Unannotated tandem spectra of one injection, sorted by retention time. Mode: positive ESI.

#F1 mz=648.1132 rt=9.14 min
```text
m/z: 645.4158 | I: 26;
m/z: 645.0847 | I: 29;
m/z: 644.7598 | I: 25;
m/z: 563.3788 | I: 27;
m/z: 535.3445 | I: 29;
m/z: 505.3336 | I: 49;
m/z: 491.3232 | I: 24;
m/z: 463.2915 | I: 29;
m/z: 447.2946 | I: 59;
m/z: 407.1904 | I: 29;
m/z: 405.2492 | I: 25;
m/z: 391.2334 | I: 24;
m/z: 389.2532 | I: 55;
m/z: 371.2386 | I: 27;
m/z: 175.1370 | I: 57;
m/z: 157.1271 | I: 38;
m/z: 133.0908 | I: 59;
m/z: 117.0955 | I: 100;
m/z: 115.0800 | I: 37;
m/z: 99.0860 | I: 54;
m/z: 89.0641 | I: 27;
m/z: 87.0505 | I: 27
```

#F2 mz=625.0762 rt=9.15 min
```text
m/z: 625.0726 | I: 100;
m/z: 622.0311 | I: 11;
m/z: 621.4147 | I: 5;
m/z: 609.3611 | I: 4;
m/z: 563.3742 | I: 7;
m/z: 519.3133 | I: 4;
m/z: 505.3355 | I: 10;
m/z: 490.8051 | I: 5;
m/z: 490.2945 | I: 5;
m/z: 461.2780 | I: 6;
m/z: 448.2949 | I: 4;
m/z: 447.2957 | I: 11;
m/z: 403.2371 | I: 5;
m/z: 389.2544 | I: 11;
m/z: 377.1830 | I: 4;
m/z: 331.2117 | I: 6;
m/z: 175.1386 | I: 8;
m/z: 157.1275 | I: 5;
m/z: 117.0956 | I: 14;
m/z: 103.0443 | I: 5;
m/z: 99.0858 | I: 4;
m/z: 87.0505 | I: 4
```

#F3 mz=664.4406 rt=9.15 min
```text
m/z: 664.4399 | I: 100;
m/z: 662.4084 | I: 5;
m/z: 661.7551 | I: 6;
m/z: 661.4185 | I: 6;
m/z: 611.3653 | I: 6;
m/z: 609.4115 | I: 6;
m/z: 578.3699 | I: 5;
m/z: 563.3773 | I: 8;
m/z: 505.3336 | I: 7;
m/z: 447.2926 | I: 10;
m/z: 437.2383 | I: 7;
m/z: 433.2702 | I: 5;
m/z: 404.2386 | I: 5;
m/z: 389.2533 | I: 12;
m/z: 313.2017 | I: 7;
m/z: 233.1805 | I: 5;
m/z: 175.1389 | I: 7;
m/z: 157.1254 | I: 6;
m/z: 133.0904 | I: 9;
m/z: 117.0963 | I: 20;
m/z: 99.0865 | I: 8;
m/z: 87.0500 | I: 5
```

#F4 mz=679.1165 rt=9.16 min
```text
m/z: 679.1160 | I: 100;
m/z: 677.4137 | I: 17;
m/z: 677.0737 | I: 8;
m/z: 655.3875 | I: 7;
m/z: 621.4185 | I: 11;
m/z: 597.3418 | I: 7;
m/z: 563.3804 | I: 13;
m/z: 513.3189 | I: 6;
m/z: 505.3396 | I: 13;
m/z: 484.2955 | I: 6;
m/z: 447.2935 | I: 11;
m/z: 389.2530 | I: 11;
m/z: 371.2399 | I: 5;
m/z: 331.2134 | I: 8;
m/z: 313.1992 | I: 7;
m/z: 233.1779 | I: 6;
m/z: 175.1362 | I: 13;
m/z: 157.1257 | I: 7;
m/z: 157.1109 | I: 6;
m/z: 133.0899 | I: 6;
m/z: 117.0960 | I: 16;
m/z: 89.0658 | I: 7
```

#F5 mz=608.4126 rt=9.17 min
```text
m/z: 605.7295 | I: 82;
m/z: 605.3943 | I: 84;
m/z: 563.3815 | I: 55;
m/z: 507.2813 | I: 45;
m/z: 505.3403 | I: 98;
m/z: 497.3112 | I: 38;
m/z: 449.2363 | I: 38;
m/z: 447.2984 | I: 89;
m/z: 410.2397 | I: 43;
m/z: 391.2033 | I: 52;
m/z: 389.2535 | I: 100;
m/z: 381.2195 | I: 47;
m/z: 331.2128 | I: 50;
m/z: 313.2000 | I: 66;
m/z: 233.1772 | I: 52;
m/z: 186.1269 | I: 39;
m/z: 175.1382 | I: 89;
m/z: 117.0961 | I: 92;
m/z: 115.0804 | I: 39;
m/z: 103.0451 | I: 59;
m/z: 99.0857 | I: 49;
m/z: 87.0502 | I: 70
```

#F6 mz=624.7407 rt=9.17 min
```text
m/z: 624.7391 | I: 100;
m/z: 622.4207 | I: 5;
m/z: 622.0296 | I: 19;
m/z: 621.4103 | I: 12;
m/z: 563.3764 | I: 10;
m/z: 505.3336 | I: 9;
m/z: 461.2702 | I: 9;
m/z: 447.2927 | I: 12;
m/z: 403.2347 | I: 7;
m/z: 389.2545 | I: 11;
m/z: 371.2425 | I: 7;
m/z: 331.2112 | I: 7;
m/z: 319.1418 | I: 6;
m/z: 233.1780 | I: 5;
m/z: 186.1277 | I: 5;
m/z: 175.1378 | I: 10;
m/z: 157.1070 | I: 5;
m/z: 133.0910 | I: 6;
m/z: 117.0960 | I: 19;
m/z: 115.0819 | I: 6;
m/z: 103.0445 | I: 5;
m/z: 99.0853 | I: 7
```

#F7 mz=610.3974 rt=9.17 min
```text
m/z: 610.3979 | I: 100;
m/z: 586.0544 | I: 3;
m/z: 565.3496 | I: 3;
m/z: 563.3756 | I: 5;
m/z: 526.3265 | I: 4;
m/z: 507.2802 | I: 4;
m/z: 505.3353 | I: 11;
m/z: 468.7850 | I: 4;
m/z: 447.2977 | I: 11;
m/z: 439.2669 | I: 3;
m/z: 410.7426 | I: 3;
m/z: 391.1988 | I: 6;
m/z: 389.2560 | I: 14;
m/z: 371.2454 | I: 4;
m/z: 333.1548 | I: 5;
m/z: 313.2032 | I: 6;
m/z: 175.1365 | I: 8;
m/z: 157.1240 | I: 4;
m/z: 117.0956 | I: 16;
m/z: 115.0815 | I: 4;
m/z: 103.0439 | I: 4;
m/z: 87.0504 | I: 7
```

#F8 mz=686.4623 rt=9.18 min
```text
m/z: 684.9609 | I: 40;
m/z: 684.4431 | I: 51;
m/z: 684.1083 | I: 46;
m/z: 683.9486 | I: 30;
m/z: 683.7754 | I: 61;
m/z: 683.4430 | I: 100;
m/z: 664.4412 | I: 67;
m/z: 664.1083 | I: 47;
m/z: 624.4203 | I: 29;
m/z: 505.3266 | I: 28;
m/z: 447.2996 | I: 34;
m/z: 425.2523 | I: 29;
m/z: 233.1804 | I: 43;
m/z: 177.1160 | I: 50;
m/z: 175.1378 | I: 54;
m/z: 157.1292 | I: 39;
m/z: 133.0903 | I: 36;
m/z: 117.0960 | I: 86;
m/z: 115.0809 | I: 43;
m/z: 103.0442 | I: 36;
m/z: 99.0874 | I: 54;
m/z: 89.0652 | I: 32
```

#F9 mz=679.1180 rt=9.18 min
```text
m/z: 679.1169 | I: 100;
m/z: 677.4162 | I: 21;
m/z: 677.0722 | I: 11;
m/z: 655.3799 | I: 5;
m/z: 624.4218 | I: 5;
m/z: 624.0926 | I: 6;
m/z: 621.4145 | I: 8;
m/z: 563.3782 | I: 8;
m/z: 513.3146 | I: 6;
m/z: 505.3347 | I: 17;
m/z: 484.2985 | I: 7;
m/z: 455.2779 | I: 6;
m/z: 447.2964 | I: 24;
m/z: 389.2532 | I: 10;
m/z: 371.2448 | I: 6;
m/z: 313.2022 | I: 6;
m/z: 233.1783 | I: 9;
m/z: 175.1378 | I: 13;
m/z: 157.1263 | I: 5;
m/z: 133.0909 | I: 10;
m/z: 117.0962 | I: 19;
m/z: 115.0806 | I: 8
```

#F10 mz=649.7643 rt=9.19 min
```text
m/z: 649.7647 | I: 100;
m/z: 647.4265 | I: 5;
m/z: 625.3809 | I: 6;
m/z: 621.4197 | I: 7;
m/z: 567.3392 | I: 4;
m/z: 563.3734 | I: 10;
m/z: 527.3365 | I: 4;
m/z: 505.3354 | I: 12;
m/z: 448.2971 | I: 6;
m/z: 447.2955 | I: 16;
m/z: 393.2119 | I: 9;
m/z: 389.2518 | I: 10;
m/z: 382.2307 | I: 4;
m/z: 371.2450 | I: 4;
m/z: 331.2172 | I: 5;
m/z: 313.2023 | I: 6;
m/z: 177.1170 | I: 5;
m/z: 175.1375 | I: 10;
m/z: 157.1252 | I: 4;
m/z: 133.0903 | I: 7;
m/z: 117.0963 | I: 13;
m/z: 115.0795 | I: 5
```

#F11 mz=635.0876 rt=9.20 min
```text
m/z: 635.0877 | I: 100;
m/z: 633.0619 | I: 5;
m/z: 632.6602 | I: 5;
m/z: 632.4105 | I: 11;
m/z: 632.1589 | I: 12;
m/z: 631.9087 | I: 5;
m/z: 621.4143 | I: 6;
m/z: 563.3730 | I: 8;
m/z: 505.3347 | I: 10;
m/z: 447.2937 | I: 12;
m/z: 418.2583 | I: 5;
m/z: 407.2226 | I: 6;
m/z: 389.2519 | I: 15;
m/z: 349.1835 | I: 5;
m/z: 331.2130 | I: 6;
m/z: 175.1371 | I: 9;
m/z: 157.1288 | I: 5;
m/z: 133.0907 | I: 5;
m/z: 117.0956 | I: 12;
m/z: 115.0802 | I: 6;
m/z: 99.0867 | I: 6;
m/z: 87.0502 | I: 7
```

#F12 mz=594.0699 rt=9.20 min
```text
m/z: 591.3770 | I: 57;
m/z: 591.0566 | I: 30;
m/z: 576.0645 | I: 24;
m/z: 563.3723 | I: 30;
m/z: 506.3423 | I: 43;
m/z: 505.3372 | I: 64;
m/z: 504.3151 | I: 28;
m/z: 463.2497 | I: 27;
m/z: 447.2929 | I: 72;
m/z: 405.2177 | I: 34;
m/z: 390.2616 | I: 35;
m/z: 389.2546 | I: 100;
m/z: 347.1721 | I: 48;
m/z: 331.2136 | I: 54;
m/z: 289.1304 | I: 24;
m/z: 175.1383 | I: 36;
m/z: 157.1278 | I: 24;
m/z: 142.9424 | I: 26;
m/z: 117.0970 | I: 77;
m/z: 115.0804 | I: 37;
m/z: 103.0449 | I: 49;
m/z: 87.0500 | I: 28
```

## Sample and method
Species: Mus musculus
Instrument: impact
Preparation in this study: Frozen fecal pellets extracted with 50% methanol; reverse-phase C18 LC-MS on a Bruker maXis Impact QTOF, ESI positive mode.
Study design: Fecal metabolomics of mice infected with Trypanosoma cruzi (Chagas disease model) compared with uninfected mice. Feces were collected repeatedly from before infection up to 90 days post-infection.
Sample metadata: treatment: Trypanosoma cruzi infection (CL+Luc); time: day 90 post-infection; latitude and longitude as deposited: 32.84 N, 117.26 W; extract: 50% methanol; method: LC-MS C18 positive ESI, maXis Impact; material: feces; health: Chagas disease (infected); infection phase: post
